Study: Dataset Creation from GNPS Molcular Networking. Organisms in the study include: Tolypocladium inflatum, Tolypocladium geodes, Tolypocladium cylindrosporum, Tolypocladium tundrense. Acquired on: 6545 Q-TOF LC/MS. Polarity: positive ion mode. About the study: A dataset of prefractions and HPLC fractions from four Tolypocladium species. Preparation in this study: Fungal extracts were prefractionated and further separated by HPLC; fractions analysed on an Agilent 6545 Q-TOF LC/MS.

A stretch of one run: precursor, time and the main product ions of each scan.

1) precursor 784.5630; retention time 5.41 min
| m/z | Intensität |
| :--- | :--- |
| 102.090 | 42 |
| 174.156 | 20 |
| 187.145 | 25 |
| 188.918 | 19 |
| 215.137 | 100 |
| 255.211 | 41 |
| 282.180 | 8 |
| 284.193 | 55 |
| 328.219 | 38 |
| 414.282 | 8 |
| 442.309 | 36 |
| 468.229 | 22 |
| 508.343 | 34 |
| 508.734 | 11 |
| 526.357 | 24 |
| 528.728 | 25 |
| 560.289 | 10 |
| 570.295 | 8 |
| 588.286 | 17 |
| 593.404 | 6 |
| 611.424 | 18 |
| 673.358 | 18 |
| 686.326 | 9 |
| 758.499 | 22 |
| 784.558 | 79 |

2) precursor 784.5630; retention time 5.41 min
| m/z | Intensität |
| :--- | :--- |
| 86.095 | 29 |
| 102.090 | 40 |
| 115.088 | 16 |
| 177.126 | 30 |
| 187.144 | 100 |
| 188.149 | 34 |
| 199.144 | 5 |
| 215.137 | 95 |
| 216.141 | 14 |
| 239.210 | 12 |
| 247.073 | 26 |
| 257.170 | 18 |
| 261.107 | 28 |
| 280.171 | 15 |
| 284.196 | 23 |
| 310.217 | 17 |
| 312.226 | 10 |
| 322.177 | 40 |
| 328.224 | 82 |
| 329.227 | 69 |
| 330.236 | 17 |
| 365.112 | 15 |
| 414.288 | 16 |
| 415.297 | 22 |
| 419.246 | 12 |
| 422.161 | 11 |
| 434.189 | 18 |
| 441.302 | 21 |
| 456.225 | 10 |
| 459.241 | 9 |
| 490.343 | 12 |
| 508.342 | 7 |
| 580.188 | 23 |
| 672.364 | 50 |
| 673.353 | 7 |
| 757.478 | 9 |

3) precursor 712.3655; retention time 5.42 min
| m/z | Intensität |
| :--- | :--- |
| 83.047 | 2 |
| 88.038 | 2 |
| 93.032 | 6 |
| 135.038 | 1 |
| 141.052 | 2 |
| 186.124 | 4 |
| 253.101 | 1 |
| 256.127 | 1 |
| 269.180 | 1 |
| 270.109 | 100 |
| 271.113 | 37 |
| 271.166 | 2 |
| 273.037 | 2 |
| 273.119 | 4 |
| 402.764 | 2 |
| 413.185 | 1 |
| 446.222 | 4 |
| 447.234 | 32 |
| 448.236 | 9 |
| 488.231 | 1 |
| 525.290 | 2 |
| 545.257 | 3 |
| 638.239 | 2 |
| 676.343 | 4 |
| 694.355 | 41 |
| 695.273 | 2 |
| 695.358 | 19 |
| 695.847 | 1 |
| 696.365 | 8 |
| 712.365 | 15 |

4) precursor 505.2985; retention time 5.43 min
| m/z | Intensität |
| :--- | :--- |
| 86.096 | 5 |
| 130.086 | 5 |
| 210.125 | 2 |
| 275.202 | 3 |
| 303.188 | 5 |
| 351.126 | 1 |
| 377.234 | 2 |
| 412.916 | 4 |
| 487.254 | 2 |
| 488.278 | 1 |
| 505.300 | 100 |

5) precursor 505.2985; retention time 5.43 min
| m/z | Intensität |
| :--- | :--- |
| 56.963 | 19 |
| 71.083 | 89 |
| 87.043 | 51 |
| 112.073 | 37 |
| 113.083 | 35 |
| 136.038 | 48 |
| 151.046 | 100 |
| 217.027 | 31 |
| 261.126 | 25 |
| 377.239 | 33 |
| 419.310 | 2 |

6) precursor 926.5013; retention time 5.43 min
| m/z | Intensität |
| :--- | :--- |
| 681.410 | 3 |
| 749.390 | 1 |
| 823.427 | 6 |
| 824.450 | 2 |
| 839.435 | 7 |
| 840.428 | 6 |
| 841.429 | 3 |
| 852.462 | 1 |
| 868.425 | 1 |
| 882.274 | 1 |
| 882.839 | 3 |
| 915.755 | 3 |
| 918.458 | 1 |
| 926.502 | 100 |

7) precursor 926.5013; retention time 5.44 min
| m/z | Intensität |
| :--- | :--- |
| 71.068 | 6 |
| 209.113 | 9 |
| 279.183 | 11 |
| 307.135 | 6 |
| 332.083 | 6 |
| 333.081 | 4 |
| 344.192 | 17 |
| 370.170 | 10 |
| 431.185 | 10 |
| 447.213 | 6 |
| 501.226 | 5 |
| 507.348 | 8 |
| 513.309 | 6 |
| 527.241 | 5 |
| 541.304 | 4 |
| 568.364 | 4 |
| 585.356 | 7 |
| 683.435 | 11 |
| 697.411 | 4 |
| 711.362 | 7 |
| 713.378 | 6 |
| 780.414 | 5 |
| 788.394 | 5 |
| 794.415 | 5 |
| 805.416 | 8 |
| 821.423 | 6 |
| 822.427 | 9 |
| 823.435 | 31 |
| 824.446 | 6 |
| 825.444 | 7 |
| 826.457 | 8 |
| 839.433 | 80 |
| 840.433 | 100 |
| 841.378 | 5 |
| 841.438 | 28 |
| 842.442 | 18 |

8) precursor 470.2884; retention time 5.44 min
| m/z | Intensität |
| :--- | :--- |
| 99.078 | 28 |
| 137.077 | 24 |
| 176.066 | 6 |
| 195.066 | 6 |
| 230.124 | 12 |
| 236.114 | 17 |
| 239.143 | 14 |
| 241.156 | 28 |
| 249.155 | 8 |
| 273.329 | 5 |
| 299.231 | 14 |
| 304.163 | 38 |
| 306.184 | 66 |
| 310.178 | 24 |
| 323.177 | 17 |
| 327.968 | 11 |
| 330.183 | 6 |
| 334.210 | 37 |
| 336.237 | 31 |
| 360.228 | 18 |
| 370.252 | 13 |
| 387.210 | 11 |
| 388.263 | 11 |
| 405.017 | 14 |
| 407.428 | 23 |
| 411.210 | 11 |
| 416.253 | 63 |
| 424.751 | 12 |
| 425.259 | 9 |
| 426.966 | 11 |
| 434.277 | 27 |
| 435.271 | 30 |
| 451.773 | 14 |
| 452.275 | 8 |
| 462.732 | 38 |
| 470.284 | 100 |

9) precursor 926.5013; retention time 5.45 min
| m/z | Intensität |
| :--- | :--- |
| 96.123 | 3 |
| 238.094 | 4 |
| 493.297 | 2 |
| 823.434 | 15 |
| 824.450 | 2 |
| 839.431 | 15 |
| 840.149 | 1 |
| 840.439 | 14 |
| 841.454 | 1 |
| 852.462 | 1 |
| 867.414 | 1 |
| 914.530 | 1 |
| 921.100 | 1 |
| 926.499 | 100 |

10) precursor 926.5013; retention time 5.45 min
| m/z | Intensität |
| :--- | :--- |
| 221.048 | 14 |
| 223.067 | 9 |
| 224.078 | 16 |
| 238.091 | 8 |
| 274.163 | 7 |
| 281.097 | 6 |
| 289.113 | 9 |
| 349.110 | 6 |
| 376.130 | 8 |
| 386.198 | 12 |
| 463.295 | 11 |
| 489.226 | 6 |
| 501.231 | 21 |
| 527.242 | 15 |
| 539.286 | 12 |
| 541.304 | 6 |
| 545.248 | 9 |
| 567.318 | 8 |
| 596.210 | 6 |
| 610.268 | 8 |
| 681.419 | 7 |
| 697.411 | 29 |
| 698.407 | 13 |
| 736.407 | 7 |
| 763.430 | 8 |
| 805.423 | 6 |
| 821.422 | 9 |
| 822.435 | 5 |
| 823.440 | 22 |
| 824.436 | 10 |
| 825.451 | 22 |
| 826.427 | 9 |
| 839.432 | 100 |
| 840.437 | 73 |
| 841.446 | 51 |
| 842.448 | 11 |

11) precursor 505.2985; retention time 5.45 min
| m/z | Intensität |
| :--- | :--- |
| 100.946 | 3 |
| 150.099 | 2 |
| 151.046 | 5 |
| 204.071 | 2 |
| 232.131 | 1 |
| 233.160 | 4 |
| 238.156 | 1 |
| 266.169 | 2 |
| 337.061 | 2 |
| 351.726 | 4 |
| 377.239 | 3 |
| 443.238 | 2 |
| 460.271 | 2 |
| 477.014 | 4 |
| 505.299 | 100 |

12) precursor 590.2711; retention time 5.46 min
| m/z | Intensität |
| :--- | :--- |
| 104.106 | 5 |
| 166.095 | 4 |
| 370.144 | 1 |
| 389.237 | 2 |
| 415.144 | 1 |
| 431.148 | 1 |
| 434.148 | 1 |
| 440.112 | 2 |
| 473.213 | 1 |
| 590.271 | 100 |

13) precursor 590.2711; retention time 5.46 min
| m/z | Intensität |
| :--- | :--- |
| 71.083 | 6 |
| 111.042 | 13 |
| 123.004 | 27 |
| 149.024 | 17 |
| 157.097 | 6 |
| 181.081 | 1 |
| 193.085 | 5 |
| 203.070 | 12 |
| 261.113 | 3 |
| 297.094 | 4 |
| 308.157 | 8 |
| 309.091 | 12 |
| 319.149 | 32 |
| 320.123 | 15 |
| 374.131 | 6 |
| 378.168 | 9 |
| 413.142 | 4 |
| 430.154 | 20 |
| 434.156 | 39 |
| 434.872 | 5 |
| 436.170 | 4 |
| 446.155 | 8 |
| 464.163 | 46 |
| 464.402 | 4 |
| 465.172 | 8 |
| 470.186 | 10 |
| 476.316 | 14 |
| 532.230 | 7 |
| 572.264 | 5 |
| 573.262 | 12 |
| 575.271 | 10 |
| 590.270 | 100 |

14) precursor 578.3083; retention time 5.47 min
| m/z | Intensität |
| :--- | :--- |
| 112.043 | 7 |
| 171.062 | 5 |
| 184.073 | 13 |
| 217.045 | 26 |
| 217.098 | 1 |
| 235.055 | 7 |
| 235.276 | 2 |
| 430.226 | 2 |
| 451.194 | 7 |
| 465.324 | 14 |
| 475.350 | 1 |
| 507.293 | 3 |
| 578.309 | 100 |

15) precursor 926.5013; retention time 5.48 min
| m/z | Intensität |
| :--- | :--- |
| 308.859 | 1 |
| 404.165 | 2 |
| 522.376 | 2 |
| 710.358 | 1 |
| 823.437 | 3 |
| 824.444 | 1 |
| 825.450 | 2 |
| 826.427 | 1 |
| 839.436 | 21 |
| 840.433 | 3 |
| 841.454 | 1 |
| 867.507 | 1 |
| 869.435 | 1 |
| 926.501 | 100 |

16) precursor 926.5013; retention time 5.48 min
| m/z | Intensität |
| :--- | :--- |
| 190.986 | 10 |
| 218.071 | 2 |
| 237.080 | 2 |
| 347.152 | 12 |
| 385.188 | 2 |
| 403.223 | 2 |
| 497.231 | 3 |
| 513.306 | 7 |
| 527.247 | 5 |
| 528.247 | 5 |
| 693.373 | 2 |
| 752.419 | 2 |
| 764.238 | 1 |
| 823.204 | 6 |
| 823.435 | 40 |
| 824.442 | 39 |
| 824.829 | 2 |
| 825.442 | 11 |
| 826.441 | 9 |
| 839.432 | 100 |
| 839.918 | 3 |
| 840.435 | 52 |
| 841.441 | 23 |
| 842.034 | 2 |
| 842.443 | 20 |
| 844.122 | 2 |
| 856.200 | 4 |
| 859.365 | 1 |
| 867.422 | 2 |
| 868.432 | 5 |
| 869.409 | 3 |
| 869.441 | 3 |
| 870.447 | 5 |
| 886.433 | 1 |
| 896.477 | 3 |
| 926.502 | 24 |

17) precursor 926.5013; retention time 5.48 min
| m/z | Intensität |
| :--- | :--- |
| 123.053 | 12 |
| 220.026 | 13 |
| 224.074 | 12 |
| 277.126 | 9 |
| 289.115 | 13 |
| 301.155 | 9 |
| 305.118 | 9 |
| 323.091 | 11 |
| 361.170 | 9 |
| 417.172 | 15 |
| 420.195 | 12 |
| 461.202 | 8 |
| 472.207 | 9 |
| 484.300 | 9 |
| 499.693 | 8 |
| 527.241 | 7 |
| 529.255 | 10 |
| 662.352 | 8 |
| 665.379 | 7 |
| 680.374 | 11 |
| 681.418 | 9 |
| 697.416 | 29 |
| 698.411 | 19 |
| 699.436 | 7 |
| 713.365 | 12 |
| 779.407 | 9 |
| 807.419 | 8 |
| 821.421 | 9 |
| 823.435 | 36 |
| 824.444 | 18 |
| 825.437 | 13 |
| 839.432 | 100 |
| 840.434 | 57 |
| 841.440 | 30 |
| 842.449 | 18 |
| 879.969 | 8 |

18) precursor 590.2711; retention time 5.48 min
| m/z | Intensität |
| :--- | :--- |
| 158.144 | 1 |
| 181.104 | 1 |
| 204.916 | 2 |
| 265.138 | 1 |
| 286.093 | 2 |
| 349.064 | 1 |
| 359.239 | 3 |
| 454.843 | 3 |
| 464.162 | 1 |
| 474.293 | 2 |
| 479.295 | 1 |
| 530.773 | 2 |
| 531.222 | 2 |
| 543.336 | 1 |
| 572.276 | 1 |
| 590.270 | 100 |

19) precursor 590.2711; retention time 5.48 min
| m/z | Intensität |
| :--- | :--- |
| 73.027 | 16 |
| 87.099 | 4 |
| 99.079 | 7 |
| 104.107 | 24 |
| 151.074 | 14 |
| 159.116 | 3 |
| 169.046 | 25 |
| 171.063 | 10 |
| 173.095 | 6 |
| 179.143 | 10 |
| 215.103 | 7 |
| 230.045 | 8 |
| 237.108 | 2 |
| 259.202 | 7 |
| 280.130 | 12 |
| 307.115 | 4 |
| 312.190 | 3 |
| 334.139 | 4 |
| 348.112 | 5 |
| 402.164 | 10 |
| 434.159 | 22 |
| 435.158 | 19 |
| 436.163 | 5 |
| 446.162 | 3 |
| 448.163 | 7 |
| 460.208 | 9 |
| 465.173 | 4 |
| 470.186 | 4 |
| 488.198 | 14 |
| 506.215 | 16 |
| 507.215 | 3 |
| 508.223 | 13 |
| 516.229 | 10 |
| 534.309 | 13 |
| 573.262 | 6 |
| 590.272 | 100 |

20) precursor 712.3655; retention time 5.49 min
| m/z | Intensität |
| :--- | :--- |
| 221.136 | 10 |
| 270.107 | 55 |
| 271.114 | 27 |
| 533.338 | 31 |
| 549.401 | 11 |
| 645.344 | 21 |
| 694.967 | 5 |
| 695.363 | 54 |
| 712.358 | 100 |

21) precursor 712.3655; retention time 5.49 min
| m/z | Intensität |
| :--- | :--- |
| 73.027 | 17 |
| 256.190 | 16 |
| 260.215 | 16 |
| 270.109 | 100 |
| 271.110 | 33 |
| 277.183 | 3 |
| 284.938 | 18 |
| 322.211 | 19 |
| 344.341 | 12 |
| 449.243 | 29 |
| 480.246 | 7 |
| 611.340 | 9 |
| 639.698 | 3 |
| 694.356 | 27 |
| 695.855 | 6 |
| 696.350 | 14 |
| 696.634 | 4 |

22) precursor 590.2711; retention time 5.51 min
| m/z | Intensität |
| :--- | :--- |
| 72.080 | 5 |
| 113.061 | 4 |
| 165.089 | 4 |
| 394.139 | 3 |
| 421.298 | 1 |
| 424.309 | 7 |
| 529.384 | 1 |
| 574.277 | 2 |
| 590.273 | 100 |

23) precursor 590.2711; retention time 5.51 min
| m/z | Intensität |
| :--- | :--- |
| 183.022 | 7 |
| 189.108 | 21 |
| 240.087 | 16 |
| 252.101 | 38 |
| 257.137 | 12 |
| 269.241 | 18 |
| 346.142 | 12 |
| 376.144 | 8 |
| 379.284 | 5 |
| 388.893 | 15 |
| 416.150 | 6 |
| 418.258 | 3 |
| 434.150 | 50 |
| 435.173 | 5 |
| 459.087 | 4 |
| 464.170 | 21 |
| 465.174 | 14 |
| 484.268 | 10 |
| 506.215 | 24 |
| 507.208 | 9 |
| 516.276 | 5 |
| 527.313 | 10 |
| 576.286 | 15 |
| 590.270 | 100 |

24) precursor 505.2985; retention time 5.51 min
| m/z | Intensität |
| :--- | :--- |
| 155.083 | 1 |
| 246.179 | 5 |
| 358.245 | 4 |
| 359.227 | 5 |
| 423.097 | 4 |
| 476.250 | 7 |
| 488.270 | 5 |
| 505.298 | 100 |

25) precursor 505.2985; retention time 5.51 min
| m/z | Intensität |
| :--- | :--- |
| 58.066 | 13 |
| 71.039 | 4 |
| 79.052 | 4 |
| 126.051 | 10 |
| 151.047 | 14 |
| 152.029 | 11 |
| 152.051 | 5 |
| 173.039 | 7 |
| 209.086 | 8 |
| 237.087 | 4 |
| 246.182 | 13 |
| 290.223 | 5 |
| 291.237 | 9 |
| 292.188 | 6 |
| 304.799 | 2 |
| 311.228 | 20 |
| 351.126 | 4 |
| 355.194 | 7 |
| 358.244 | 4 |
| 359.230 | 23 |
| 360.057 | 2 |
| 360.233 | 10 |
| 376.184 | 6 |
| 377.239 | 100 |
| 378.243 | 19 |
| 394.264 | 5 |
| 443.297 | 9 |
| 459.295 | 12 |
| 460.271 | 17 |
| 461.280 | 17 |
| 462.285 | 6 |
| 505.298 | 21 |

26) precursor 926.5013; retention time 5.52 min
| m/z | Intensität |
| :--- | :--- |
| 470.298 | 3 |
| 651.795 | 1 |
| 823.439 | 12 |
| 824.435 | 2 |
| 825.458 | 1 |
| 835.221 | 1 |
| 839.433 | 13 |
| 840.436 | 6 |
| 841.136 | 1 |
| 841.408 | 2 |
| 841.439 | 1 |
| 842.437 | 1 |
| 865.097 | 1 |
| 867.427 | 3 |
| 867.565 | 1 |
| 882.315 | 1 |
| 884.267 | 1 |
| 884.918 | 1 |
| 926.499 | 100 |

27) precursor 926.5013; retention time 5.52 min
| m/z | Intensität |
| :--- | :--- |
| 89.060 | 5 |
| 104.108 | 3 |
| 124.035 | 3 |
| 129.103 | 8 |
| 143.115 | 3 |
| 501.224 | 5 |
| 652.390 | 5 |
| 655.405 | 3 |
| 672.364 | 4 |
| 766.467 | 1 |
| 771.375 | 1 |
| 819.359 | 1 |
| 822.397 | 6 |
| 822.566 | 3 |
| 823.438 | 39 |
| 824.140 | 2 |
| 824.439 | 15 |
| 825.453 | 22 |
| 826.458 | 7 |
| 839.384 | 6 |
| 839.433 | 100 |
| 839.887 | 2 |
| 840.435 | 52 |
| 841.445 | 33 |
| 841.692 | 8 |
| 842.448 | 24 |
| 843.073 | 2 |
| 843.458 | 5 |
| 853.457 | 1 |
| 865.539 | 1 |
| 867.416 | 3 |
| 882.519 | 2 |
| 926.498 | 9 |

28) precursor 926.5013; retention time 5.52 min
| m/z | Intensität |
| :--- | :--- |
| 203.023 | 11 |
| 220.108 | 9 |
| 246.088 | 8 |
| 305.117 | 6 |
| 306.118 | 8 |
| 346.140 | 6 |
| 346.218 | 10 |
| 349.108 | 7 |
| 351.126 | 7 |
| 377.142 | 11 |
| 400.144 | 7 |
| 404.165 | 7 |
| 417.173 | 6 |
| 420.197 | 10 |
| 516.278 | 6 |
| 527.249 | 13 |
| 551.483 | 7 |
| 606.394 | 6 |
| 681.419 | 11 |
| 683.433 | 6 |
| 693.373 | 8 |
| 697.410 | 35 |
| 698.415 | 10 |
| 699.426 | 9 |
| 711.377 | 6 |
| 794.425 | 7 |
| 821.419 | 11 |
| 823.432 | 42 |
| 824.442 | 17 |
| 825.451 | 14 |
| 839.431 | 100 |
| 840.437 | 71 |
| 841.444 | 45 |
| 842.449 | 34 |
| 852.454 | 8 |
| 867.422 | 14 |

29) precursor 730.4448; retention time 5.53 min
| m/z | Intensität |
| :--- | :--- |
| 64.979 | 7 |
| 84.081 | 3 |
| 274.149 | 4 |
| 292.166 | 12 |
| 375.202 | 2 |
| 381.175 | 1 |
| 383.090 | 1 |
| 433.272 | 5 |
| 434.271 | 2 |
| 461.269 | 2 |
| 462.263 | 8 |
| 478.294 | 5 |
| 519.283 | 3 |
| 520.290 | 9 |
| 522.320 | 3 |
| 571.268 | 7 |
| 578.437 | 2 |
| 603.380 | 7 |
| 605.375 | 3 |
| 631.375 | 6 |
| 647.363 | 5 |
| 689.369 | 3 |
| 700.401 | 2 |
| 716.395 | 2 |
| 730.447 | 100 |

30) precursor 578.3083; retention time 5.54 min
| m/z | Intensität |
| :--- | :--- |
| 83.976 | 16 |
| 86.096 | 18 |
| 89.061 | 5 |
| 125.023 | 27 |
| 127.033 | 22 |
| 140.039 | 6 |
| 149.018 | 100 |
| 184.087 | 51 |
| 208.094 | 8 |
| 221.044 | 12 |
| 375.174 | 13 |
